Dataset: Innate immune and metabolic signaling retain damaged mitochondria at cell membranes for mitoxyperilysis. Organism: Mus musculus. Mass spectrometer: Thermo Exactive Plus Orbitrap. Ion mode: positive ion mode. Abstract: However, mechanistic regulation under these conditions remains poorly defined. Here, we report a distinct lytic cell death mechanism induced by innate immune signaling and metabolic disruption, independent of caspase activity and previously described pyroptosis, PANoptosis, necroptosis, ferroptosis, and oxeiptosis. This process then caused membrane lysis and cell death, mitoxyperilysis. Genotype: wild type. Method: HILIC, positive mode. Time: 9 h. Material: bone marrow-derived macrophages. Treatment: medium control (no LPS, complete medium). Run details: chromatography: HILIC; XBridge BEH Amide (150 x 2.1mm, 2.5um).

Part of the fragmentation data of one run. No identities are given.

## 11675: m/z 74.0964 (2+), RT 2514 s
74.096:100 57.034:18 56.050:12

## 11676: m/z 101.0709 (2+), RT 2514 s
101.071:7 60.045:7 59.061:32 59.049:6 57.070:100 56.050:6 55.055:29 53.003:6

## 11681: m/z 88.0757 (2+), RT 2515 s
88.076:100 72.998:3 71.069:2 71.049:2 70.065:28 60.045:4 56.050:1

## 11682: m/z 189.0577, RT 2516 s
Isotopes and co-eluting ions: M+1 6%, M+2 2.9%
165.021:100 96.995:8 69.034:56

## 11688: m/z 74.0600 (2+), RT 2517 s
74.060:100 59.037:1 57.034:23 56.050:15

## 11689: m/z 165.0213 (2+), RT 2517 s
165.021:100 147.011:3 123.080:4 119.086:4 109.101:6 96.995:5 95.086:5 81.070:4 69.034:21 57.070:3

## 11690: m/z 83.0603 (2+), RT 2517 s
83.060:35 56.050:19 55.055:100 53.039:3

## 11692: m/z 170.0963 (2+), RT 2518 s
170.096:100 112.076:1 111.092:21 93.057:8 92.049:9 70.065:3 68.050:2 59.061:1

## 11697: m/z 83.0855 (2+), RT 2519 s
83.086:9 56.050:15 55.055:100 53.039:4

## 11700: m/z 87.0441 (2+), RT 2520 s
87.044:100 70.065:83 69.034:8 59.061:9 59.049:12

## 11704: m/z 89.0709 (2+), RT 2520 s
107.071:7 105.554:6 101.491:7 95.537:7 72.081:11 72.044:62 68.357:7 67.853:6 62.558:6 58.029:100

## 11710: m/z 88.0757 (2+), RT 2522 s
88.076:100 72.998:4 71.049:1 70.065:26 60.045:4 56.050:1

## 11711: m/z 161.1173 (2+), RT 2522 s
133.101:49 133.065:52 119.086:69 105.070:41 96.995:11 91.622:30 87.044:100 81.070:8 59.049:7 57.070:8

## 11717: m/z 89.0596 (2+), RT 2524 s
104.800:2 95.980:3 91.537:2 89.060:100 83.510:3 72.081:12 72.044:20 62.235:2 58.029:36 56.811:2

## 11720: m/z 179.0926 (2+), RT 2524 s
161.132:56 161.096:90 137.096:94 137.082:100 121.101:52 119.085:62 109.101:50 95.085:81 81.070:68 59.049:59

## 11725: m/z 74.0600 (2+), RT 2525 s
74.060:100 57.034:16 56.050:11

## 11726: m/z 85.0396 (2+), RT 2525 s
101.807:10 101.535:9 85.040:100 68.050:49 67.054:88 65.039:15 63.626:9 58.065:41 57.070:47 53.003:9

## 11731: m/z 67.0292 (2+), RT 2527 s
80.221:14 75.972:13 71.991:14 68.825:12 67.029:12 65.039:100 59.061:12 53.852:14 53.402:13 53.002:14

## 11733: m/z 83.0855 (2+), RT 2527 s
83.086:8 56.050:3 55.055:100 53.039:3 53.003:3

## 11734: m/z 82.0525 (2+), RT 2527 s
96.952:11 89.017:12 80.058:16 64.997:100

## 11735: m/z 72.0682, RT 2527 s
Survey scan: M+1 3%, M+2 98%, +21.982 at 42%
72.068:100 65.667:4 64.782:3 57.058:32 56.050:4 56.013:5 55.055:73 55.042:52 55.018:4 54.034:13

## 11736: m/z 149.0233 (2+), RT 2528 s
167.034:1 149.023:100 121.101:1 121.040:4 121.028:19 107.086:2 105.034:31 93.070:2 93.034:2 65.039:3

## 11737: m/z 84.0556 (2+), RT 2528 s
97.670:6 97.473:6 88.687:6 70.405:6 66.038:6 65.662:5 56.058:100 56.050:67 55.055:41

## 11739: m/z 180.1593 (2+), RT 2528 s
189.904:21 175.973:20 172.388:25 162.091:88 150.078:23 138.091:100 135.092:31 118.097:22 116.021:21 110.060:24

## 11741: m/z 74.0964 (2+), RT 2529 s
74.096:100 57.034:3 56.050:2

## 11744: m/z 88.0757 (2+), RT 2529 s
88.076:100 72.998:4 71.049:2 70.065:35 60.045:3 56.050:1

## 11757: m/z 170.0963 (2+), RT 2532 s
170.097:100 163.977:5 145.967:3 112.076:4 111.092:91 93.057:8 92.050:10 70.065:13 68.050:7 59.061:6

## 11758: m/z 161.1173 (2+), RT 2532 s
167.756:6 133.102:11 133.065:12 119.968:5 119.086:21 105.070:22 87.044:100 59.049:7 57.070:7 55.055:9

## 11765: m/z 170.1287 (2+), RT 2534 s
170.129:10 163.977:4 112.076:4 111.092:100 93.057:8 92.049:10 70.065:15 68.050:7 59.061:7

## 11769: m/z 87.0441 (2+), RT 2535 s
90.852:2 90.045:1 87.044:100 80.335:1 70.735:1 70.065:35 69.379:1 69.034:4 59.061:2 59.049:14

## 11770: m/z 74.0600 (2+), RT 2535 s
74.060:100 57.034:15 56.050:7

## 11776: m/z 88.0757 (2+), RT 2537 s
88.076:100 72.998:3 71.049:2 70.065:35 60.045:2

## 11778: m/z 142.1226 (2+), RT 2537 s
142.123:38 119.019:9 101.096:4 100.112:11 100.087:8 83.085:17 60.045:21 59.061:11 57.070:100 55.055:46

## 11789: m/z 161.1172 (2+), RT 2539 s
144.982:6 134.868:6 133.101:9 133.065:14 130.346:6 119.086:23 105.757:5 105.070:10 87.044:100 57.070:14

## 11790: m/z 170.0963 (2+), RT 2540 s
170.096:88 163.977:4 112.076:4 111.092:100 93.057:7 92.049:9 70.065:13 68.050:8 59.061:6

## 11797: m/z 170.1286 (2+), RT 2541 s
170.129:10 163.977:3 112.076:4 111.092:100 93.057:8 92.049:7 70.065:14 68.050:8 59.061:6

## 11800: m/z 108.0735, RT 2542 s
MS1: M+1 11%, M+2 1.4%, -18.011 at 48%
90.063:100 80.049:18

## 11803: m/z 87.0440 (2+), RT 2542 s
103.689:2 91.986:2 87.044:100 81.538:2 70.065:46 69.034:7 61.169:2 59.049:14 52.818:2 52.324:2

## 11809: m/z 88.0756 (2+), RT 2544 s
88.076:100 72.998:4 71.049:1 70.065:37 60.045:3

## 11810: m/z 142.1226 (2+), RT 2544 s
142.123:25 118.968:6 100.087:5 97.065:5 91.623:10 83.086:13 60.045:14 59.061:5 57.070:100 55.055:39

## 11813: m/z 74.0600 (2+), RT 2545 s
74.060:100 57.034:10 56.050:6

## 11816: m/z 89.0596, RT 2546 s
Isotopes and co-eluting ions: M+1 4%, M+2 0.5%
89.060:100 72.081:3 72.044:16 71.068:4 58.029:19

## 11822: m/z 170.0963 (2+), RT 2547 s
170.096:85 112.076:5 111.092:100 93.057:8 92.049:8 70.065:15 68.050:9 59.061:6

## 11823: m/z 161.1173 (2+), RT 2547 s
174.758:4 133.101:7 133.065:9 119.085:15 105.070:5 96.995:4 91.623:20 87.044:100 59.049:6 57.070:14

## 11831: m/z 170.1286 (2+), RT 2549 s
170.129:8 163.977:4 112.076:5 111.092:100 93.057:6 92.049:7 70.065:16 68.050:7 59.061:6

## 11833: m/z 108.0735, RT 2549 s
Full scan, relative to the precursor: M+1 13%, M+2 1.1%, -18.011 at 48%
90.063:100 80.049:12 78.014:8

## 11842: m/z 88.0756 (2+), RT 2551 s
88.076:100 72.998:3 71.049:1 70.065:34 60.045:2 56.050:1

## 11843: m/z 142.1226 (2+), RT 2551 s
142.123:24 101.096:7 100.087:6 97.065:5 91.622:10 83.085:13 60.045:11 59.061:8 57.070:100 55.055:44

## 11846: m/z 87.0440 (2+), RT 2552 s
101.949:2 101.716:2 87.044:100 78.578:2 76.790:1 75.194:2 70.065:39 69.034:4 59.049:14 56.998:2

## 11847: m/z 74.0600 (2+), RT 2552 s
74.060:100 57.034:11 56.050:6

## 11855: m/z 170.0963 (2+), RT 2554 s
170.096:77 163.977:3 112.076:4 111.092:100 93.057:7 92.049:7 70.065:15 68.050:8 59.061:6

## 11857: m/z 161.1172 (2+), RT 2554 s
133.101:11 133.065:9 119.086:10 117.118:5 105.070:12 102.048:5 97.932:5 87.044:100 59.049:5 57.070:11

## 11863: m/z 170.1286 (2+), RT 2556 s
170.129:10 163.977:3 145.967:3 112.076:4 111.092:100 93.057:6 92.049:7 70.065:15 68.050:9 59.061:6

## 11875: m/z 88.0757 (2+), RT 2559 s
88.076:100 72.998:4 71.049:2 70.065:32 60.045:3 56.050:1

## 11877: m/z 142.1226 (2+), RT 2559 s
142.123:38 101.096:7 100.112:4 100.087:8 97.065:7 83.086:13 60.045:16 59.061:6 57.070:100 55.055:44

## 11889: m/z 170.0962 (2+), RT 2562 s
170.096:81 163.977:4 145.967:3 112.076:4 111.092:100 93.057:6 92.049:7 70.065:16 68.050:8 59.061:7

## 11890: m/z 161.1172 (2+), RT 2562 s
167.337:7 164.504:7 133.101:10 133.065:9 119.085:10 113.742:8 112.189:7 105.070:25 87.044:100 57.070:17

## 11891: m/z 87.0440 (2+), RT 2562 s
103.482:2 92.799:2 87.044:100 76.770:2 70.065:32 69.034:4 64.028:2 59.049:19 51.967:1

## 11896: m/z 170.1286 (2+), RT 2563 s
170.129:9 163.977:4 112.076:4 111.092:100 93.057:6 92.049:5 70.065:15 68.050:7 59.061:6

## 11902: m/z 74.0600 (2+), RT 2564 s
74.060:100 57.034:12 56.050:6
